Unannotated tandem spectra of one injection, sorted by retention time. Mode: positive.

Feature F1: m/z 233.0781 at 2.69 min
99.0493(737); 105.0262(297); 143.1057(821); 172.0829(999)

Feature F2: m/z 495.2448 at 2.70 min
103.0368(885); 151.0454(999); 163.0739(582); 181.0537(645); 251.1143(417)
251.1353(506); 269.1719(670); 278.0443(392); 283.1521(733); 285.0674(923)
295.1322(392); 301.0528(342); 312.0605(607); 313.0990(670); 358.9232(228)
437.1377(607); 437.1604(620); 437.2200(493); 437.2367(733); 438.2281(354)
468.0903(708)

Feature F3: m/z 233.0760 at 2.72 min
92.1343(47); 231.2188(34); 233.0755(999)

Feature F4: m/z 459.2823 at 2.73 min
89.0577(117); 133.0636(235); 133.0887(122); 161.0043(107); 177.1164(301)
216.0674(122); 217.1059(189); 221.1384(127); 238.0689(127); 247.1334(110)
250.1099(145); 251.1343(117); 290.1456(181); 303.1055(112); 337.0899(112)
399.2202(38); 402.1239(117); 415.2690(127); 416.2441(138); 459.2870(999)

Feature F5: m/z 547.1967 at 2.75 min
177.1063(108); 179.0397(223); 181.0562(180); 184.9492(105); 191.1368(145)
195.0257(68); 218.1385(105); 233.0764(203); 249.8752(103); 281.0280(75)
333.0588(153); 337.1019(999); 337.9678(150); 338.0729(143); 338.1111(270)
339.0891(45); 341.0451(83); 369.1377(125); 379.0627(123); 394.2512(95)
414.1733(90); 503.3061(133); 527.2653(78); 530.3211(70); 544.2344(83)
544.3369(100)

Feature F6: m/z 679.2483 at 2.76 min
177.0922(109); 193.0474(139); 195.1369(88); 196.0343(111); 201.1329(90)
210.2523(38); 217.0981(149); 235.0518(97); 247.0536(90); 253.0769(92)
279.1726(124); 313.7980(38); 337.0894(342); 337.1120(493); 338.0998(105)
362.2191(67); 365.0367(94); 365.1360(999); 366.0941(86); 366.1218(124)
366.1481(191); 369.1467(63); 410.1093(38); 418.1511(94); 535.1237(86)
591.0610(80); 597.9162(76); 622.2163(88)

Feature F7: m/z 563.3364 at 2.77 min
133.0882(696); 167.0705(115); 175.1048(170); 175.1202(196); 177.1124(280)
203.0472(141); 221.1161(144); 232.0294(139); 252.0637(144); 257.0797(127)
268.1293(124); 271.1338(162); 277.0840(101); 279.1013(159); 321.1040(107)
345.1082(144); 353.1993(208); 363.1779(121); 365.1347(92); 377.2218(153)
415.2637(113); 481.2489(107); 503.2487(240); 503.3005(999); 505.2928(110)
526.1514(107); 561.2502(92); 561.3129(118)

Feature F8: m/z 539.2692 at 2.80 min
105.9192(61); 142.0291(82); 199.0628(52); 219.0986(118); 221.1090(57)
233.0649(53); 237.1028(64); 248.9920(109); 250.9207(51); 257.0865(43)
265.1718(56); 281.1484(93); 283.0103(62); 301.1339(52); 309.1497(43)
320.8440(76); 328.1330(47); 331.0168(68); 337.1041(89); 337.9538(71)
349.1859(50); 417.1309(53); 453.9485(45); 481.2927(135); 497.2158(57)
519.2878(55); 521.2972(63); 539.2695(999)

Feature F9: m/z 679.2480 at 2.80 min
97.0665(46); 109.0673(43); 166.0652(46); 169.0909(50); 173.0685(39)
175.1141(36); 201.0957(50); 202.1169(34); 213.1013(50); 235.1062(37)
243.0143(37); 246.9826(47); 249.0629(49); 294.9896(42); 307.1261(43)
336.9734(49); 337.0736(159); 337.1128(528); 338.1103(100); 339.1149(40)
365.1382(999); 366.0930(97); 366.1283(264); 367.1158(52); 383.0448(56)
391.0756(43); 407.1491(52); 465.1513(70)

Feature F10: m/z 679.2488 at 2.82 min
95.0502(44); 121.0943(48); 167.0744(40); 181.0464(40); 209.0806(55)
211.1231(42); 233.0972(38); 249.1005(54); 332.0235(49); 337.0163(46)
337.0611(74); 337.1047(400); 338.0994(156); 339.0781(35); 339.1179(46)
343.1024(28); 365.0444(46); 365.1382(999); 366.1131(114); 366.1443(233)
367.1705(36); 368.1595(59); 406.1388(42); 425.1202(32); 452.0758(50)
453.1133(55); 515.1589(50); 647.7264(36)

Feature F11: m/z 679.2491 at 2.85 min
123.0856(123); 177.0866(83); 181.0484(69); 237.1447(111); 241.1240(91)
241.1622(61); 254.0888(83); 271.1226(101); 274.1179(79); 285.0461(66)
305.1224(71); 337.0205(103); 337.1025(557); 338.0985(165); 339.1695(111)
343.1249(83); 344.0845(91); 364.1010(108); 365.0746(273); 365.1309(999)
365.1898(96); 366.1326(194); 366.3896(122); 417.0937(83); 547.3115(125)
555.1003(66); 597.9638(122); 676.4987(81)

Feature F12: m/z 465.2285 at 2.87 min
169.0285(184); 176.8734(65); 239.1278(122); 265.1424(160); 281.0715(61)
301.1066(133); 315.0437(136); 318.0339(95); 350.1736(156); 366.1549(95)
387.8192(156); 393.2127(122); 398.7282(51); 413.8729(61); 428.1136(177)
457.2137(126); 458.0704(207); 463.1578(248); 463.2139(163); 465.2266(999)

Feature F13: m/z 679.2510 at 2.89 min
122.0734(38); 131.0874(50); 163.0731(34); 178.1318(31); 196.0680(26)
209.0848(27); 281.0532(31); 298.0414(24); 313.0817(31); 335.1354(24)
336.9664(28); 337.0392(39); 337.1019(393); 337.2141(26); 338.1158(194)
339.1194(26); 362.9704(24); 365.1364(999); 366.0234(30); 366.1070(83)
366.1700(27); 367.1350(40); 391.1714(26); 408.2538(30); 418.1158(35)
456.1030(28); 577.2751(30); 642.2954(35)

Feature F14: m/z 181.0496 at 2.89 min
112.0473(143); 181.0519(999)

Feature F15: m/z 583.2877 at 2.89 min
123.0198(95); 177.0839(107); 191.0612(127); 212.1349(181); 215.1252(132)
235.0593(86); 250.1108(107); 255.0885(185); 259.0588(165); 267.1227(176)
267.1578(999); 268.1530(76); 269.1624(204); 281.0755(86); 285.0594(134)
288.0219(67); 321.1216(118); 329.1476(125); 349.1584(74); 361.1102(83)
365.1351(79); 437.2173(118); 518.1422(127); 525.2768(74); 580.2441(79)
580.3420(114); 581.2934(97); 583.2871(642)

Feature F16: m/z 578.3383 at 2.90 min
113.0615(209); 163.0727(209); 171.1024(276); 191.9707(272); 193.1320(213)
255.1246(222); 260.0877(201); 261.0465(192); 261.1083(460); 262.1748(230)
265.1157(209); 267.1046(205); 267.1554(999); 277.0470(213); 295.2050(205)
337.1053(548); 338.1064(656); 339.0577(284); 359.1273(188); 365.1378(832)
366.1528(330); 367.1577(213); 419.1674(276); 435.0804(196); 475.0985(180)
500.1249(192); 575.1991(284); 578.3307(522)

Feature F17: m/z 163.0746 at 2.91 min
105.0297(120); 163.0756(999)

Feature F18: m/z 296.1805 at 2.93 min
89.0613(999); 95.0813(170); 97.0336(234); 110.8990(64); 133.0888(829)
143.0898(177); 152.1140(99); 177.0762(273); 177.0979(191); 177.1235(135)
178.1203(213); 179.1014(308); 181.0582(131); 212.0812(142); 235.0901(138)
237.0917(191); 239.1414(464); 239.2025(198); 253.0770(149); 263.8969(64)
279.1160(198)

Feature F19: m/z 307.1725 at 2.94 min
89.0629(999); 102.9794(335); 133.0755(329); 133.0901(683); 157.9568(118)
159.9492(118); 171.1177(283); 177.0865(361); 177.1191(322); 201.1010(256)
243.1262(79); 247.0816(309); 273.2182(99); 283.1761(322); 303.1486(315)
305.1345(467)

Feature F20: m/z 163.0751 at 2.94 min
101.0790(356); 105.0342(999); 122.0941(313)

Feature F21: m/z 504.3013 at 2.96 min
124.9987(192); 133.0588(185); 133.0945(192); 159.0446(189); 163.0576(171)
177.0953(203); 177.1155(168); 194.0725(178); 195.0403(157); 205.0966(248)
211.1733(297); 219.0846(297); 226.0684(175); 261.0349(171); 265.1019(241)
265.1526(227); 267.1603(699); 268.1577(175); 283.1444(168); 297.1036(245)
339.2152(203); 359.2395(175); 397.2419(161); 459.2822(283); 460.1689(185)
471.2061(192); 487.2807(286); 504.3040(999)

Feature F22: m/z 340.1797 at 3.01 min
95.0905(151); 133.0969(122); 163.0800(456); 181.0645(96); 182.0576(80)
186.0971(148); 191.9958(129); 196.0295(218); 211.1064(80); 213.1332(173)
215.1817(112); 220.0599(77); 221.1328(190); 247.1668(106); 252.0743(64)
265.2444(87); 267.1676(42); 323.1335(151); 323.1647(100); 323.2835(157)
338.0610(151); 338.1076(713); 338.1849(250); 340.1818(999)

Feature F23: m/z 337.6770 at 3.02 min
89.0591(583); 105.0347(561); 119.0868(617); 121.0882(595); 133.0835(999)
177.1011(528); 189.0391(954); 191.0310(539); 191.1065(595); 203.0434(617)
207.0520(954); 215.0568(842); 217.0921(471); 221.1299(561); 222.1243(696)
225.0822(763); 225.1755(830); 229.1012(640); 234.0668(595); 250.0650(628)
251.0732(662); 260.0893(617); 279.1062(438); 303.1022(516); 321.1088(696)
329.1548(483); 329.1971(774); 336.1490(583)

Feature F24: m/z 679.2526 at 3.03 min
93.0691(30); 109.0628(29); 123.0809(30); 151.1213(35); 160.9975(31)
161.0606(27); 191.0760(27); 195.0913(28); 199.1129(29); 225.1488(30)
247.0911(42); 310.1669(29); 337.0226(34); 337.0942(354); 337.9755(31)
338.0504(28); 338.1113(238); 363.1495(50); 365.1360(999); 366.0831(26)
366.1420(160); 367.2002(35); 368.1327(37); 405.1627(28); 445.2295(31)
454.0514(41); 553.1856(35); 679.2555(35)

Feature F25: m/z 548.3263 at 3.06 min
109.1000(74); 115.0296(80); 118.0848(59); 133.0758(192); 161.1064(94)
168.0609(62); 233.0445(110); 233.0826(186); 235.1281(67); 237.0322(65)
251.0844(61); 254.0833(80); 263.0242(67); 307.1538(59); 309.1595(111)
329.0862(85); 337.0306(117); 337.1066(999); 338.0892(262); 340.1096(68)
365.1400(110); 378.2116(65); 401.1751(61); 415.2574(81); 455.2734(59)
460.1881(75); 506.2488(64); 531.2577(82)

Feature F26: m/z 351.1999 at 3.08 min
89.0475(260); 89.0581(228); 103.0580(182); 130.0885(231); 133.0844(999)
134.0677(242); 166.0123(98); 166.0830(343); 170.1189(151); 177.1129(778)
195.1270(147); 211.1118(151); 215.1234(235); 221.1273(200); 240.9777(263)
243.1039(147); 251.1686(140); 261.1206(158); 263.0748(123); 268.0201(95)
283.1699(452); 284.1963(133); 303.3045(165); 327.1973(158); 327.2221(123)
332.2646(214); 333.2989(147); 349.1345(203)

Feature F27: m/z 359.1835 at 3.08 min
105.0002(89); 106.0865(77); 142.0715(103); 153.9619(28); 155.1003(78)
163.0757(999); 164.0794(74); 172.0961(92); 177.1043(61); 189.0941(157)
193.0697(114); 205.1127(43); 221.0946(106); 233.0386(48); 245.1526(60)
259.1640(64); 263.0502(55); 277.0916(92); 298.3101(51); 324.2003(28)
327.0981(61); 343.1787(49); 357.0698(57); 359.1857(195)

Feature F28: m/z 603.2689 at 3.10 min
121.0659(40); 153.0267(27); 209.0405(28); 227.0579(335); 228.0726(43)
229.0739(22); 239.1432(22); 245.0705(230); 246.0623(48); 249.1382(22)
263.0425(51); 263.0819(368); 264.0778(26); 265.1447(36); 281.0844(28)
307.1483(29); 321.1358(22); 337.1084(38); 347.0797(31); 365.0836(26)
365.1370(83); 366.1332(33); 415.1060(210); 415.1623(999); 416.1681(218)
417.1823(52); 433.1732(53); 585.1942(25)

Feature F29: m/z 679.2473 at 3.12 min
83.0492(46); 94.0741(35); 123.0853(37); 141.0959(45); 163.0605(44)
167.0702(39); 169.0157(35); 177.0884(38); 179.0728(38); 199.1302(43)
209.0810(35); 237.1551(48); 245.1308(42); 263.1639(39); 278.1798(33)
337.0108(64); 337.0624(89); 337.1046(674); 338.1121(121); 339.1094(66)
363.1961(41); 365.0102(32); 365.1358(999); 366.1380(240); 443.3053(39)
455.1710(39); 479.2168(45); 597.9525(41)

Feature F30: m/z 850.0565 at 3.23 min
148.9663(94); 169.1241(129); 202.1307(94); 203.0930(92); 297.9131(176)
298.9049(90); 299.9279(122); 305.1625(125); 319.0161(99); 393.1755(92)
408.9865(90); 419.2404(92); 435.1496(101); 443.1252(129); 451.5333(106)
479.9944(106); 543.9813(92); 612.2803(137); 621.2909(118); 635.9496(96)
653.3163(103); 675.9139(111); 675.9808(291); 695.9573(94); 807.9930(999)
808.9329(104); 808.9823(240); 850.0449(360)

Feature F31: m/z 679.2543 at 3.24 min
113.0614(29); 131.0894(60); 177.0781(40); 181.0507(49); 183.0886(28)
185.0216(27); 193.0820(29); 207.1192(32); 233.1239(33); 264.1447(32)
281.1725(27); 289.2094(29); 303.1871(29); 333.2021(60); 337.1003(566)
338.1037(139); 338.1669(27); 339.1050(27); 362.1553(39); 365.0021(29)
365.0471(38); 365.1338(999); 365.1874(28); 366.1394(261); 367.1342(29)
394.2573(30); 433.1491(29); 461.2729(31)

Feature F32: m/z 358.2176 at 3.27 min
111.0852(94); 157.0928(70); 160.9885(70); 163.0772(549); 178.0169(25)
218.1199(53); 221.1194(76); 226.0252(49); 230.0559(117); 233.0908(37)
244.1827(79); 250.1445(49); 261.0112(45); 297.0808(34); 309.0760(87)
325.1971(59); 358.2164(999)

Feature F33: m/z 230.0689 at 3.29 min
97.0677(71); 105.0102(61); 105.0358(999); 106.0393(80); 129.0871(76)
145.0121(82); 148.9778(109); 149.0610(253); 150.0586(217); 151.0812(67)
160.9904(282); 179.0025(64); 181.0423(40); 181.0773(28); 196.9424(67)
197.0135(476); 207.0518(195); 209.0546(77); 211.1003(68); 212.0847(74)
213.0527(49); 214.9148(88); 214.9818(55); 215.0262(415); 216.0326(59)
219.0617(86); 225.0530(152); 230.0668(175)

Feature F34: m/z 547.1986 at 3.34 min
89.0439(23); 133.0999(24); 233.0758(132); 234.0828(34); 255.0635(30)
261.0797(23); 336.9693(22); 337.1068(999); 338.0783(72); 338.1143(176)
339.1114(54)

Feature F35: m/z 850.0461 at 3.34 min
81.0334(72); 133.0867(72); 165.0929(82); 179.1191(75); 203.1052(80)
212.1536(70); 237.1196(80); 245.9427(76); 251.1333(67); 259.1655(65)
307.0867(59); 317.9358(65); 319.9136(61); 319.9455(67); 367.0883(59)
411.9453(73); 543.9813(89); 563.9746(62); 563.9841(80); 655.9355(67)
675.9199(102); 675.9658(130); 807.9346(291); 807.9975(999); 808.9604(122)
808.9938(171); 811.0051(69); 850.0452(363)

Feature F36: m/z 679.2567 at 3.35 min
85.0290(65); 95.0875(63); 107.0290(42); 125.0992(38); 145.0992(42)
152.1177(39); 161.1061(47); 165.1006(46); 177.0694(39); 194.1229(62)
211.1329(47); 219.1083(49); 259.9166(49); 277.0343(39); 294.1491(52)
309.1945(52); 325.1225(49); 337.0360(64); 337.1048(663); 338.1150(149)
347.2087(44); 364.9995(39); 365.1346(999); 366.0804(59); 366.1432(126)
419.0534(62); 539.3007(40); 597.8969(41)

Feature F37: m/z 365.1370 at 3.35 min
149.0517(38); 165.0758(32); 170.0685(33); 177.0594(37); 193.1614(27)
195.0668(15); 195.0943(30); 212.9947(24); 221.1190(23); 223.0937(22)
230.0565(34); 235.0836(7); 251.1280(70); 282.0828(39); 310.1838(32)
313.0770(30); 320.1670(38); 343.1149(28); 345.1263(26); 363.1231(26)
363.1788(35); 363.2538(46); 365.1405(999)

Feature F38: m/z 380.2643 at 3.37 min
133.0859(81); 142.0869(116); 142.1207(999); 143.1333(30); 183.0840(88)
187.1507(99); 207.0164(60); 233.1366(99); 241.0519(99); 260.0799(130)
275.1728(111); 283.1834(113); 295.0668(99); 301.2035(86); 331.1903(166)
333.3224(116); 369.1969(139); 378.2393(130); 380.2689(522)

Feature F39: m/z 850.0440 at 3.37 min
181.0490(131); 194.1321(78); 229.0570(78); 246.9182(82); 265.1396(86)
275.1371(92); 305.1859(90); 317.9454(145); 318.1570(82); 319.9375(159)
333.1913(79); 359.9191(88); 417.9922(88); 457.2326(81); 458.9941(92)
481.3217(93); 495.2506(88); 521.0128(99); 525.1336(81); 539.2482(108)
544.2694(83); 661.2062(86); 675.9711(145); 807.8834(82); 807.9929(999)
809.0012(193); 810.0008(96); 850.0468(340)

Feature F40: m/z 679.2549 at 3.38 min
91.0616(39); 116.0651(56); 139.0809(50); 143.0923(43); 155.0892(70)
163.0783(50); 167.1137(43); 169.0851(34); 173.1286(42); 183.0938(34)
185.0812(35); 193.0869(42); 197.0750(39); 221.1296(35); 250.1434(48)
257.1558(66); 263.1747(52); 305.0162(42); 337.1027(691); 338.1030(68)
339.0867(41); 347.1467(36); 365.0785(63); 365.1364(999); 366.1399(220)
376.0227(35); 404.2416(46); 405.1725(35)

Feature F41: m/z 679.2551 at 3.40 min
131.0845(37); 136.0854(46); 138.0968(42); 149.0841(55); 203.0981(44)
252.0848(40); 264.1708(36); 273.1834(35); 275.1615(39); 285.1850(41)
299.0700(46); 304.0191(34); 336.9841(41); 337.0352(48); 337.1032(561)
337.2040(34); 338.0642(51); 338.1077(155); 351.2180(41); 365.0296(74)
365.0758(97); 365.1344(999); 366.0793(34); 366.1404(162); 429.2648(52)
515.3275(50); 528.2869(44); 577.1966(43)

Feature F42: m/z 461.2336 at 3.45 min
107.0489(182); 180.9720(211); 211.0902(156); 233.0139(221); 233.0808(436)
233.1487(62); 234.0518(169); 249.1469(81); 254.1434(215); 261.1057(218)
274.1005(143); 288.0818(221); 337.0853(111); 338.1136(176); 362.9619(59)
389.0727(124); 397.2478(143); 423.2147(114); 459.2680(117); 461.2395(999)

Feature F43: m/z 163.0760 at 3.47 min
105.0307(734); 163.0744(999)

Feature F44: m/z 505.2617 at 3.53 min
145.0481(169); 153.0636(113); 163.0264(143); 171.1044(122); 175.0597(115)
197.0213(147); 213.0926(124); 215.0289(75); 233.0919(77); 240.1981(115)
262.1080(115); 265.9625(58); 267.1486(85); 277.1239(107); 295.0612(66)
295.1079(85); 323.1402(120); 337.2491(38); 338.1029(113); 341.1156(85)
348.1156(66); 351.1210(60); 419.1001(58); 421.1133(171); 428.2257(132)
503.2647(203); 505.2635(999)

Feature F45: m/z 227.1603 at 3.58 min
95.0895(209); 113.0383(144); 127.0723(148); 146.0799(165); 149.0353(134)
149.0597(999); 176.9630(227); 191.0648(213); 191.0988(45); 209.1231(38)
209.1560(209); 210.1645(117); 211.0829(309); 211.1236(182); 223.0738(175)

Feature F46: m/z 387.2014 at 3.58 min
133.0943(111); 157.0792(74); 160.9900(40); 169.0806(35); 177.1116(96)
199.0893(98); 210.1178(134); 215.1374(71); 223.0533(45); 223.1056(52)
233.0723(63); 259.0483(47); 283.2660(40); 311.1107(34); 327.0693(57)
330.0446(14); 351.2547(57); 353.1108(28); 353.2617(42); 363.2279(67)
363.2546(48); 384.6942(44); 387.2007(999)

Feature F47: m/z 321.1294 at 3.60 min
97.1025(791); 142.1246(999); 180.0133(603); 266.1767(848); 287.1559(641)
303.1500(641); 303.1784(565)

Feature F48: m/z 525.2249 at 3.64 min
89.0608(61); 105.0322(120); 125.0913(45); 133.0826(93); 148.9939(79)
149.0361(245); 149.0600(999); 150.0527(110); 151.0659(64); 167.0653(68)
177.0900(51); 192.1461(59); 241.0292(89); 251.0838(64); 273.0900(47)
274.1410(55); 281.1386(59); 303.1623(50); 307.2054(84); 315.1389(133)
337.1059(71); 365.0535(100); 365.1430(47); 378.1113(62); 403.1636(54)
483.2282(79); 516.9000(51); 522.2394(54)

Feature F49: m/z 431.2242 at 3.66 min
85.9700(39); 87.0409(58); 89.0600(130); 133.0596(38); 133.0789(85)
135.0521(50); 139.0773(45); 151.0661(38); 175.0512(55); 175.0968(51)
177.1132(142); 207.0703(51); 219.0493(40); 222.1224(47); 233.0741(80)
264.1093(44); 267.1798(45); 283.1804(71); 345.1312(46); 382.1863(60)
387.2468(38); 393.0976(37); 395.2763(36); 396.2513(55); 413.1238(42)
415.2773(47); 429.1019(39); 431.2228(999)

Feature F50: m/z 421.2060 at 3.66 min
85.0636(146); 88.0493(172); 89.0657(159); 98.9875(999); 102.0665(79)
105.0214(139); 105.0453(119); 116.9152(115); 141.0342(66); 149.0610(408)
160.9874(86); 177.0991(104); 209.1093(141); 211.1108(289); 212.0936(223)
229.0960(101); 233.0758(139); 237.0401(214); 256.1660(97); 265.2411(88)
273.1467(79); 367.1943(115); 380.2157(88); 389.2230(106); 390.0880(101)
403.2225(84); 419.2285(86); 421.2086(115)

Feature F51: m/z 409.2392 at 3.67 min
76.0418(155); 135.0884(144); 178.1249(157); 198.1349(101); 199.1356(148)
207.1334(99); 215.1304(999); 216.1269(115); 217.0608(29); 237.0300(121)
249.1263(83); 251.1353(150); 277.1422(110); 331.0999(97); 339.2134(157)
341.2156(83); 351.7397(49); 357.2440(81); 363.2377(94); 390.2323(112)
391.2422(442); 407.0115(115); 407.1789(123)

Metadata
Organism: Homo sapiens
Acquired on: maXis
Sample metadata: material: skin swab; clinical group: deceased; treatment: decomposition of donor body outdoors; method: reverse phase C18, positive ESI, maXis II; extract: 80% methanol
Study: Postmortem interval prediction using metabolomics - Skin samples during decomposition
